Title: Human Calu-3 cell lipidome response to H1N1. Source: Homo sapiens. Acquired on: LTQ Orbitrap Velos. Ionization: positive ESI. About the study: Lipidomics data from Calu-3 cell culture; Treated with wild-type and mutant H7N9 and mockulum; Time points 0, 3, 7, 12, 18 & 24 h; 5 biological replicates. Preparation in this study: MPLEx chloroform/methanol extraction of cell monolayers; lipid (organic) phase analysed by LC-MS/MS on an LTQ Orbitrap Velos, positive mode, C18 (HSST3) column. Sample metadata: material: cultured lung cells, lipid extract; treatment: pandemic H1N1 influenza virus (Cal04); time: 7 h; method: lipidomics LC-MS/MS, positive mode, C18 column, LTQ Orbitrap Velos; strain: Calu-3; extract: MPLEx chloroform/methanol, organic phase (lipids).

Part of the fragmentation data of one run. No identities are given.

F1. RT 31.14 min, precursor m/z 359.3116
mass/charge | height
318.852 | 100
328.847 | 25
269.962 | 19
267.965 | 11
268.295 | 9
91.053 | 7
95.084 | 6
227.922 | 6
229.921 | 6
341.304 | 4
91.066 | 3
298.306 | 3
278.050 | 3
310.170 | 3
312.310 | 3
172.980 | 3
130.907 | 3
115.079 | 2

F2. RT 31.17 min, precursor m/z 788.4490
mass/charge | height
184.054 | 100
770.526 | 76
603.523 | 44
729.584 | 40
710.505 | 19
745.383 | 16
703.401 | 14
686.555 | 13
523.292 | 13
728.818 | 12
744.660 | 11
699.888 | 10
726.712 | 9
185.006 | 8
512.626 | 7
591.343 | 7
714.542 | 7
351.204 | 7

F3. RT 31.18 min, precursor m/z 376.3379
mass/charge | height
359.342 | 100
288.024 | 56
332.076 | 30
341.045 | 25
245.302 | 19
287.142 | 18
333.215 | 17
360.121 | 17
243.945 | 15
298.142 | 15
264.050 | 15
305.337 | 14
313.292 | 14
330.380 | 12
273.087 | 10
270.300 | 10
315.207 | 9
125.119 | 8

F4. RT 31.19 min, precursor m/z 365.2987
mass/charge | height
365.295 | 100
157.099 | 15
109.100 | 4
95.084 | 3
159.115 | 3
203.050 | 3
123.115 | 2
266.279 | 2
197.130 | 2
137.131 | 2
253.191 | 2
121.099 | 2
185.129 | 1
145.099 | 1
107.084 | 1
185.041 | 1
211.146 | 1
135.115 | 1

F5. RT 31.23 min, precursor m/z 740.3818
mass/charge | height
549.315 | 100
550.351 | 60
548.446 | 47
681.632 | 17
721.833 | 12
696.318 | 12
723.639 | 9
697.469 | 7
722.560 | 6
641.687 | 5
680.386 | 5
655.071 | 5
694.479 | 4
656.565 | 3
502.386 | 3
482.319 | 3
551.307 | 3

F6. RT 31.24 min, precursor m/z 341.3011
mass/charge | height
341.301 | 100
285.275 | 10
95.084 | 10
109.100 | 7
97.100 | 6
123.115 | 4
111.116 | 3
267.265 | 2
137.131 | 2
103.074 | 1
249.255 | 1
117.090 | 1
151.146 | 1
125.131 | 1
201.182 | 1
215.198 | 1

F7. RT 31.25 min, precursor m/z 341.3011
mass/charge | height
285.248 | 100
267.217 | 54
97.101 | 16
95.051 | 15
123.078 | 14
109.090 | 13
111.114 | 12
249.216 | 11
137.082 | 10
81.047 | 9
151.125 | 6
323.264 | 4
165.090 | 3
125.108 | 3
179.181 | 3
193.165 | 3
265.199 | 2
167.141 | 2

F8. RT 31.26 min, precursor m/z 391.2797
mass/charge | height
279.135 | 100
148.962 | 77
113.042 | 33
261.072 | 30
167.015 | 21
373.269 | 10
374.241 | 5
251.124 | 4
350.276 | 3
355.193 | 2

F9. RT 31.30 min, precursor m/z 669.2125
mass/charge | height
651.503 | 100
613.337 | 54
650.504 | 34
606.443 | 18
625.375 | 15
624.189 | 14
632.829 | 13
496.451 | 13
571.605 | 13
311.285 | 12
501.943 | 11
584.152 | 10
614.532 | 10
627.346 | 10
507.807 | 10
581.663 | 9
313.157 | 9
626.105 | 9

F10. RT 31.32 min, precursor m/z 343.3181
mass/charge | height
311.232 | 100
95.084 | 51
109.100 | 45
293.222 | 44
269.222 | 42
287.281 | 34
286.278 | 30
96.088 | 29
123.115 | 28
173.130 | 27
201.161 | 26
187.145 | 26
161.130 | 25
121.099 | 23
215.176 | 23
135.115 | 21
110.103 | 21
97.100 | 21

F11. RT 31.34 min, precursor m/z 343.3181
mass/charge | height
311.216 | 100
293.264 | 33
269.211 | 19
287.285 | 16
283.304 | 13
325.226 | 8
215.166 | 7
261.255 | 6
255.279 | 6
227.062 | 6
187.169 | 6
273.179 | 6
243.112 | 6
161.080 | 5
301.217 | 5
229.167 | 5
201.225 | 5
221.159 | 5

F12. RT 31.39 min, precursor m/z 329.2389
mass/charge | height
252.962 | 100
251.024 | 50
311.098 | 45
209.105 | 15
312.223 | 13
174.893 | 13
183.188 | 12
187.038 | 10
269.302 | 10
255.118 | 10
293.195 | 8
268.204 | 7
252.101 | 6
202.934 | 6
181.198 | 6
231.256 | 4
210.844 | 4
171.089 | 4

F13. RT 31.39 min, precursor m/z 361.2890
mass/charge | height
320.850 | 100
119.084 | 28
330.844 | 26
269.961 | 21
268.295 | 21
91.053 | 18
173.130 | 10
109.100 | 8
304.939 | 8
107.084 | 8
121.099 | 8
131.084 | 7
132.088 | 6
162.133 | 6
147.114 | 6
159.114 | 6
120.088 | 6
240.262 | 6

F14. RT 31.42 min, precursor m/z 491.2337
mass/charge | height
489.237 | 100
473.431 | 26
488.377 | 25
431.260 | 13
487.212 | 11
486.142 | 7
207.052 | 6
433.228 | 5
474.219 | 5
472.453 | 5
471.276 | 4
447.347 | 4
389.439 | 4
449.300 | 3
435.412 | 3
184.119 | 3
443.200 | 3
402.663 | 3

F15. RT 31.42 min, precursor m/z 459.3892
mass/charge | height
175.026 | 100
134.000 | 20
158.000 | 12
403.197 | 9
401.242 | 8
173.030 | 6
134.984 | 4
116.974 | 4
192.938 | 3
132.005 | 3
316.900 | 3
193.036 | 2
400.991 | 2
347.136 | 2
459.389 | 2

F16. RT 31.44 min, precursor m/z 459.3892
mass/charge | height
174.961 | 100
441.383 | 69
401.264 | 61
399.341 | 37
442.257 | 36
403.317 | 28
400.337 | 12
402.416 | 11
341.417 | 11
157.993 | 10
133.965 | 8
345.264 | 8
414.295 | 8
423.425 | 6
318.930 | 6
450.284 | 5
450.965 | 5
355.111 | 5

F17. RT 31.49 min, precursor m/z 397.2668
mass/charge | height
338.194 | 100
171.099 | 77
95.084 | 64
97.100 | 55
125.095 | 53
123.115 | 49
109.100 | 44
98.983 | 43
323.223 | 31
356.863 | 28
245.137 | 27
393.098 | 22
379.293 | 22
238.954 | 22
140.912 | 21
131.916 | 20
124.161 | 20

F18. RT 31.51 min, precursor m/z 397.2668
mass/charge | height
379.017 | 100
320.779 | 23
323.337 | 17
369.711 | 14
338.271 | 13
339.373 | 13
263.246 | 11
380.709 | 10
137.075 | 9
379.877 | 9
267.079 | 9
364.195 | 9
335.948 | 8
322.256 | 8
200.243 | 8
253.163 | 7
227.138 | 7
277.153 | 6

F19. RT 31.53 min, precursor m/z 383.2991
mass/charge | height
323.251 | 100
365.333 | 91
211.190 | 17
327.175 | 11
271.120 | 10
324.294 | 9
161.131 | 8
245.156 | 8
257.231 | 7
341.208 | 7
325.170 | 7
191.182 | 7
219.223 | 7
337.284 | 7
342.280 | 6
123.095 | 5
239.114 | 5
247.284 | 5

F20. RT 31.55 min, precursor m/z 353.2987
mass/charge | height
335.272 | 100
293.292 | 35
139.087 | 22
291.160 | 19
285.275 | 18
254.277 | 15
297.246 | 15
125.140 | 10
109.061 | 9
336.172 | 9
197.219 | 8
294.759 | 8
241.077 | 7
309.103 | 7
307.227 | 7
111.111 | 6
221.159 | 5
250.265 | 5

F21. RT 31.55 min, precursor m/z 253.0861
mass/charge | height
168.982 | 100
108.925 | 78
195.033 | 56
116.966 | 55
229.920 | 50
132.961 | 27
150.954 | 18
192.999 | 16
109.100 | 15
239.915 | 14
95.084 | 12
123.115 | 12
126.935 | 11
235.201 | 7
235.142 | 6
235.162 | 6
196.167 | 6
211.027 | 6

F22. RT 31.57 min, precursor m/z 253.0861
mass/charge | height
194.949 | 100
235.216 | 78
211.061 | 77
193.035 | 42
217.199 | 35
207.201 | 18
175.074 | 11
209.105 | 11
169.033 | 11
176.933 | 9
147.059 | 6
197.177 | 5
163.142 | 5
225.143 | 5
155.030 | 4
218.219 | 4
105.083 | 3
151.070 | 3

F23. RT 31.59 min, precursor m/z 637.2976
mass/charge | height
581.234 | 100
525.172 | 39
637.296 | 18
393.081 | 18
337.019 | 7
330.241 | 7
329.238 | 6
469.110 | 5
184.071 | 3

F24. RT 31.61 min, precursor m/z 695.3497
mass/charge | height
184.070 | 100
329.238 | 76
330.243 | 16
146.980 | 14
185.074 | 14
294.947 | 9
506.346 | 7
532.235 | 7
437.210 | 6
337.923 | 5
593.829 | 5
278.209 | 5
407.477 | 4
148.090 | 4

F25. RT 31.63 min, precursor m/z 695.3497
mass/charge | height
635.419 | 100
329.254 | 77
676.815 | 60
636.433 | 49
597.419 | 47
677.826 | 45
637.520 | 34
651.558 | 32
468.426 | 32
184.042 | 28
534.366 | 24
595.361 | 19
506.562 | 19
579.392 | 18
673.347 | 18
525.180 | 18
659.370 | 17
505.451 | 16

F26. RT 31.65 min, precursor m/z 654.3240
mass/charge | height
636.528 | 100
637.670 | 77
368.991 | 34
371.190 | 30
596.416 | 27
370.338 | 21
618.506 | 19
598.265 | 19
635.611 | 19
466.349 | 17
610.432 | 17
525.498 | 15
301.231 | 15
592.500 | 15
403.353 | 14
645.369 | 14
619.509 | 14
594.240 | 14

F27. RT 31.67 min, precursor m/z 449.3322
mass/charge | height
431.254 | 100
393.151 | 82
432.252 | 75
389.057 | 59
408.298 | 34
391.155 | 29
407.327 | 22
392.315 | 17
361.248 | 16
295.187 | 14
291.303 | 13
263.238 | 12
347.269 | 11
405.263 | 11
377.225 | 10
297.355 | 10
261.086 | 10
437.677 | 10

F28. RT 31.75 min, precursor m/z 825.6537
mass/charge | height
424.342 | 100
423.336 | 61
425.336 | 55
766.566 | 23
807.589 | 13
184.158 | 3
765.659 | 3

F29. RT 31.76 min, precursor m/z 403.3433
mass/charge | height
384.308 | 100
385.316 | 97
367.316 | 63
366.301 | 61
357.377 | 6
175.071 | 6
272.182 | 6
365.354 | 6
257.175 | 5
383.365 | 5
342.410 | 5
176.043 | 5
356.321 | 5
258.137 | 4
240.110 | 4
273.267 | 4
216.160 | 4
254.165 | 4

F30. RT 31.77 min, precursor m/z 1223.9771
mass/charge | height
913.801 | 100
902.608 | 96
917.398 | 91
1187.661 | 79
1135.485 | 78
1206.760 | 75
1093.967 | 60
1067.798 | 55
435.294 | 54
1213.404 | 52
1039.453 | 51
783.686 | 47
1017.975 | 44
939.380 | 39
940.358 | 37
1165.906 | 30
823.518 | 25
941.061 | 25

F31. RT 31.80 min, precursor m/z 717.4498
mass/charge | height
184.071 | 100
191.140 | 55
219.171 | 15
329.238 | 10
135.079 | 9
185.074 | 6
149.094 | 5
217.156 | 4
481.278 | 3
124.998 | 3
163.146 | 2

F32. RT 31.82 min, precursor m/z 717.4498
mass/charge | height
700.532 | 100
699.338 | 59
183.970 | 32
658.458 | 30
657.525 | 21
659.640 | 20
481.465 | 18
644.445 | 16
503.536 | 15
673.606 | 15
575.627 | 13
522.466 | 10
619.694 | 9
694.342 | 9
385.658 | 8
661.422 | 8
445.432 | 8
618.530 | 8

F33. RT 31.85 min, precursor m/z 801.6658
mass/charge | height
742.663 | 100
783.596 | 67
788.562 | 47
184.071 | 36
594.558 | 36
758.620 | 30
743.644 | 23
703.603 | 22
616.704 | 22
701.678 | 21
185.100 | 21
187.138 | 20
631.298 | 19
683.476 | 17
253.219 | 17
521.558 | 15
591.440 | 14
583.341 | 14

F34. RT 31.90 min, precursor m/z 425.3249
mass/charge | height
332.156 | 100
407.315 | 82
384.208 | 82
408.364 | 30
369.177 | 19
327.328 | 11
365.267 | 11
379.289 | 9
215.008 | 8
390.285 | 8
341.689 | 8
389.405 | 7
380.882 | 7
287.160 | 7
217.119 | 6
333.174 | 6
343.241 | 5
351.270 | 5

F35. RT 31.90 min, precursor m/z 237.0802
mass/charge | height
195.033 | 100
116.967 | 95
134.977 | 12
237.081 | 5
152.987 | 3

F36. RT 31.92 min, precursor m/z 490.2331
mass/charge | height
223.975 | 100
222.974 | 95
224.976 | 56
487.206 | 12
488.217 | 11
490.229 | 10
95.084 | 8
109.100 | 6
97.100 | 6
205.971 | 5
486.200 | 5
206.980 | 4
123.115 | 3
207.983 | 3
481.267 | 3
485.197 | 3
121.100 | 3
147.115 | 3

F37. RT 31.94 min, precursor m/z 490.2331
mass/charge | height
488.241 | 100
487.213 | 84
472.421 | 36
471.346 | 28
473.286 | 16
481.490 | 12
463.415 | 12
401.346 | 11
486.308 | 11
430.363 | 9
447.256 | 8
263.282 | 8
432.288 | 7
446.345 | 7
402.126 | 6
427.346 | 5
429.423 | 5
485.225 | 5

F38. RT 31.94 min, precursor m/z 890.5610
mass/charge | height
491.233 | 100
489.218 | 20
490.232 | 13
224.976 | 7
184.071 | 5
708.518 | 3
804.550 | 3
488.216 | 2
487.201 | 2

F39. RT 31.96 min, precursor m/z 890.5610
mass/charge | height
491.248 | 100
490.387 | 17
607.369 | 13
832.576 | 9
873.510 | 7
489.274 | 6
804.656 | 5
831.568 | 5
803.658 | 2

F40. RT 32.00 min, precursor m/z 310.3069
mass/charge | height
293.317 | 100
275.276 | 57
292.170 | 23
184.208 | 7
226.222 | 7
251.160 | 7
222.175 | 5
111.136 | 5
269.035 | 4
254.249 | 4
165.172 | 3
191.207 | 3
250.187 | 3
294.251 | 3
170.163 | 3
240.271 | 3
192.116 | 3
209.173 | 3

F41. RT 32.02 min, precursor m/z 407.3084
mass/charge | height
295.095 | 100
347.123 | 39
389.295 | 37
276.999 | 18
182.953 | 13
348.222 | 10
363.395 | 7
371.271 | 7
111.090 | 7
296.095 | 6
349.358 | 6
319.285 | 5
365.247 | 4
329.208 | 4
390.331 | 4
269.298 | 4
305.349 | 3
235.196 | 3

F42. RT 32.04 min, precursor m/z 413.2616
mass/charge | height
301.075 | 100
395.331 | 64
269.121 | 29
396.268 | 23
353.188 | 22
370.996 | 19
335.250 | 16
305.248 | 14
255.219 | 13
287.194 | 11
209.077 | 10
394.342 | 8
183.034 | 8
273.196 | 7
313.233 | 6
296.246 | 6
368.411 | 6
331.249 | 6

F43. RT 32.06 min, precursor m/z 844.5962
mass/charge | height
826.748 | 100
659.694 | 31
785.543 | 15
808.668 | 8
183.909 | 6
827.689 | 6
559.240 | 4
608.462 | 4
757.660 | 3
800.671 | 3
584.705 | 3
560.346 | 3
790.812 | 3
509.615 | 3
704.835 | 2
786.610 | 2
453.457 | 2
746.747 | 2

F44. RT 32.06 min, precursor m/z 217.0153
mass/charge | height
155.068 | 100
217.015 | 79
177.006 | 62
111.043 | 42
173.078 | 41
138.991 | 28
187.001 | 20
114.090 | 16
98.974 | 9
161.130 | 9
120.980 | 9
175.983 | 7
119.084 | 7
147.115 | 7
133.973 | 7
199.109 | 6
101.059 | 6
133.099 | 6

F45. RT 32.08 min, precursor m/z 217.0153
mass/charge | height
157.125 | 100
199.136 | 51
175.966 | 28
173.053 | 23
189.124 | 17
155.094 | 15
171.198 | 13
158.129 | 8
174.927 | 7
115.100 | 6
114.147 | 6
200.209 | 4
159.190 | 4
83.093 | 4
93.084 | 3
161.036 | 3
111.078 | 2
130.030 | 2

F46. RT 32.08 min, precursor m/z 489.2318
mass/charge | height
489.229 | 100
222.973 | 68
487.213 | 49
486.200 | 19
223.975 | 11
485.199 | 11
97.100 | 6
224.976 | 6
95.084 | 5
263.233 | 5
279.228 | 4
109.100 | 4
111.115 | 3
123.115 | 3
400.980 | 3
205.970 | 2
445.266 | 2
175.145 | 2

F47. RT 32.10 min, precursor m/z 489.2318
mass/charge | height
487.369 | 100
429.078 | 70
471.450 | 64
433.041 | 64
401.023 | 55
472.348 | 54
480.897 | 43
431.145 | 38
470.702 | 36
480.035 | 28
445.355 | 25
430.203 | 20
449.405 | 19
377.111 | 18
363.194 | 16
425.309 | 13
486.140 | 11
446.384 | 11

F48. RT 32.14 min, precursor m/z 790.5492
mass/charge | height
605.701 | 100
790.539 | 52
731.567 | 33
772.766 | 22
773.636 | 16
705.484 | 13
455.441 | 10
591.562 | 9
644.441 | 9
747.850 | 8
754.401 | 6
184.181 | 6
667.575 | 6
690.554 | 6
606.900 | 4
526.390 | 4
616.225 | 4
556.326 | 4

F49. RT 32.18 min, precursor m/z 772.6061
mass/charge | height
755.607 | 100
184.042 | 12
754.497 | 5
341.325 | 5
503.427 | 4
667.801 | 4
385.380 | 3
756.287 | 3
713.632 | 3
712.578 | 3
687.522 | 2

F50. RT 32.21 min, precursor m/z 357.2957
mass/charge | height
316.854 | 100
267.964 | 30
326.849 | 27
227.922 | 20
115.038 | 13
287.003 | 5
237.917 | 4
317.856 | 4
276.812 | 4
298.843 | 3
286.806 | 2

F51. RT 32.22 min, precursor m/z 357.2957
mass/charge | height
245.182 | 100
339.306 | 39
115.007 | 32
133.041 | 30
227.216 | 22
113.118 | 13
348.837 | 7
340.250 | 6
283.274 | 5
311.222 | 4
271.912 | 4
313.087 | 3
209.057 | 3
247.247 | 3
299.127 | 3
231.270 | 3
269.022 | 3
255.053 | 3

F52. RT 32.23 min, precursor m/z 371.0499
mass/charge | height
195.033 | 100
116.966 | 15
329.003 | 11
310.992 | 9
268.946 | 7
371.049 | 6
353.039 | 5
159.013 | 3
355.065 | 2
192.895 | 2
118.982 | 2
285.006 | 2

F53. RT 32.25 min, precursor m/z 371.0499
mass/charge | height
259.129 | 100
355.061 | 92
328.979 | 72
353.271 | 31
241.171 | 26
128.983 | 20
147.012 | 17
195.078 | 16
311.033 | 10
295.071 | 9
354.299 | 8
111.124 | 5
313.282 | 4
339.257 | 4
362.302 | 3
283.314 | 3
271.013 | 2
203.095 | 2

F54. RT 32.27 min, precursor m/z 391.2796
mass/charge | height
279.074 | 100
148.956 | 70
261.036 | 66
113.036 | 43
166.973 | 16
373.282 | 8
233.058 | 6
251.090 | 3
355.226 | 3
289.232 | 2
277.740 | 2
141.111 | 2
85.110 | 2

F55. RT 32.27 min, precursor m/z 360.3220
mass/charge | height
360.324 | 100
122.095 | 60
105.069 | 34
320.850 | 13
119.084 | 4
268.296 | 4
330.846 | 4
269.962 | 3
91.053 | 2
319.854 | 2
271.960 | 1

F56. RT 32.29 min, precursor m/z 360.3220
mass/charge | height
122.093 | 100
105.066 | 46
343.288 | 34
342.237 | 23
311.230 | 15
268.283 | 11
241.174 | 9
215.227 | 9
163.184 | 8
201.091 | 8
293.277 | 8
240.289 | 8
207.085 | 7
149.159 | 7
283.224 | 6
161.076 | 6
159.129 | 6
234.880 | 6

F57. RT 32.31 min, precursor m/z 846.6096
mass/charge | height
828.669 | 100
661.710 | 89
787.613 | 22
810.692 | 11
759.606 | 9
564.406 | 8
761.381 | 8
639.737 | 7
817.160 | 7
762.709 | 6
613.728 | 6
660.534 | 5
705.791 | 5
802.543 | 5
814.673 | 4
789.402 | 4
580.356 | 4
738.577 | 4

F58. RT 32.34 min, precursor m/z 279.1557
mass/charge | height
205.067 | 100
261.222 | 38
148.973 | 26
167.047 | 12
237.196 | 6
251.046 | 5
223.091 | 3
153.059 | 3
123.130 | 3
233.111 | 3
243.262 | 3
219.083 | 3
235.232 | 3
163.157 | 2

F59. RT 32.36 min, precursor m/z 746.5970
mass/charge | height
184.027 | 100
728.590 | 27
605.603 | 20
729.519 | 10
547.406 | 9
737.634 | 9
690.493 | 8
626.397 | 5
624.508 | 5
604.099 | 5
703.633 | 4
503.378 | 4
504.429 | 4
193.066 | 3
185.058 | 3
399.363 | 3
710.675 | 3
686.825 | 3

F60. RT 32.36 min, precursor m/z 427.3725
mass/charge | height
111.043 | 100
129.053 | 64
101.059 | 51
385.286 | 20
367.276 | 14
269.207 | 8
147.063 | 7
409.342 | 3
324.322 | 3
353.186 | 3
235.119 | 3
109.099 | 3
403.298 | 3
363.450 | 2
184.069 | 2

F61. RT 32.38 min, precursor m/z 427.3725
mass/charge | height
269.174 | 100
287.175 | 28
128.984 | 13
409.309 | 10
367.406 | 8
410.344 | 5
111.033 | 4
369.409 | 3

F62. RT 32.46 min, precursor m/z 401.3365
mass/charge | height
383.340 | 100
365.307 | 56
341.219 | 10
311.372 | 9
355.329 | 8
384.253 | 7
257.129 | 6
275.156 | 5
253.215 | 5
269.197 | 4
201.060 | 4
243.235 | 3
259.313 | 3
175.108 | 3
303.252 | 3
225.170 | 3
392.750 | 3
217.252 | 3

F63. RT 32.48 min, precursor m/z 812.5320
mass/charge | height
207.992 | 100
725.597 | 93
605.569 | 67
627.598 | 61
714.518 | 56
794.626 | 45
753.478 | 23
727.330 | 15
795.567 | 12
184.102 | 11
796.884 | 7
756.420 | 7
474.291 | 7
645.674 | 6
780.557 | 5
528.313 | 5
752.575 | 5
454.237 | 5

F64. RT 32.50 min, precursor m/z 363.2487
mass/charge | height
247.026 | 100
99.073 | 24
345.228 | 23
148.975 | 17
265.151 | 17
195.058 | 6
346.132 | 6
305.126 | 4
251.171 | 3
307.085 | 3
317.255 | 3

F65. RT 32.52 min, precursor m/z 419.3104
mass/charge | height
275.091 | 100
127.053 | 54
293.142 | 44
401.313 | 31
402.359 | 20
148.962 | 12
85.000 | 10
265.219 | 7
383.399 | 7
363.196 | 6
359.094 | 6
71.049 | 5
167.034 | 5
345.166 | 5
347.236 | 4
360.088 | 4
392.002 | 4
195.162 | 3

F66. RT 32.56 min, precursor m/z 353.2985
mass/charge | height
335.259 | 100
317.373 | 40
292.958 | 29
336.277 | 26
295.192 | 18
279.164 | 18
219.145 | 15
193.237 | 14
307.321 | 13
125.127 | 11
205.141 | 9
265.273 | 9
241.254 | 9
293.725 | 8
309.319 | 7
311.137 | 7
151.031 | 7
123.149 | 7

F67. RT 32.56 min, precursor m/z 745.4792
mass/charge | height
184.071 | 100
219.171 | 32
193.098 | 23
117.068 | 17
185.074 | 8
745.487 | 4
124.998 | 2
115.053 | 2

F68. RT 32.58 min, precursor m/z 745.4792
mass/charge | height
219.108 | 100
728.310 | 42
672.500 | 10
184.016 | 9
203.128 | 6
689.415 | 3
671.787 | 3
503.294 | 3
504.250 | 3
625.362 | 2
685.501 | 2
623.440 | 2

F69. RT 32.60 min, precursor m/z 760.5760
mass/charge | height
183.999 | 100
743.566 | 93
617.479 | 32
742.587 | 23
575.602 | 9
504.391 | 6
505.212 | 5
281.058 | 4
676.348 | 4
704.449 | 4
699.528 | 4
484.404 | 3
700.504 | 3
606.603 | 3
675.406 | 3
573.437 | 3
744.578 | 3
445.035 | 3

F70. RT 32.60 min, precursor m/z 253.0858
mass/charge | height
168.981 | 100
229.920 | 65
108.925 | 61
116.966 | 48
195.033 | 36
132.961 | 22
239.916 | 21
150.954 | 17
126.935 | 14
95.084 | 13
193.000 | 12
109.100 | 9
211.011 | 8
123.115 | 7
150.971 | 6
137.131 | 6
235.202 | 6
138.991 | 6

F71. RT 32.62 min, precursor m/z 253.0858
mass/charge | height
194.991 | 100
211.076 | 68
235.217 | 67
193.035 | 34
59.056 | 30
197.158 | 11
217.172 | 11
175.071 | 7
169.044 | 6
151.119 | 6
209.143 | 6
236.126 | 6
225.188 | 4
179.048 | 4
161.099 | 4
123.149 | 4
177.000 | 4
194.041 | 3

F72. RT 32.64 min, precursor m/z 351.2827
mass/charge | height
333.301 | 100
323.245 | 15
291.169 | 11
321.250 | 9
239.177 | 9
293.221 | 8
334.361 | 8
315.209 | 7
308.093 | 6
267.022 | 6
265.953 | 6
345.161 | 6
252.067 | 6
329.251 | 5
196.212 | 5
340.082 | 5
199.206 | 5
308.880 | 5

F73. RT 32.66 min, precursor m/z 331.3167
mass/charge | height
313.265 | 100
253.026 | 60
93.080 | 41
254.988 | 30
271.287 | 20
273.085 | 12
107.057 | 10
261.214 | 7
285.257 | 6
289.982 | 6
227.138 | 6
289.224 | 6
314.336 | 6
304.025 | 5
269.236 | 5
295.226 | 5
222.839 | 4
241.295 | 4

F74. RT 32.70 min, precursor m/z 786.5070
mass/charge | height
184.084 | 100
768.569 | 55
730.506 | 51
601.655 | 24
727.704 | 22
726.639 | 20
701.504 | 18
716.497 | 13
686.616 | 11
699.474 | 10
350.204 | 9
769.478 | 8
729.449 | 7
679.295 | 7
669.224 | 6
286.205 | 6
755.908 | 5
683.240 | 5
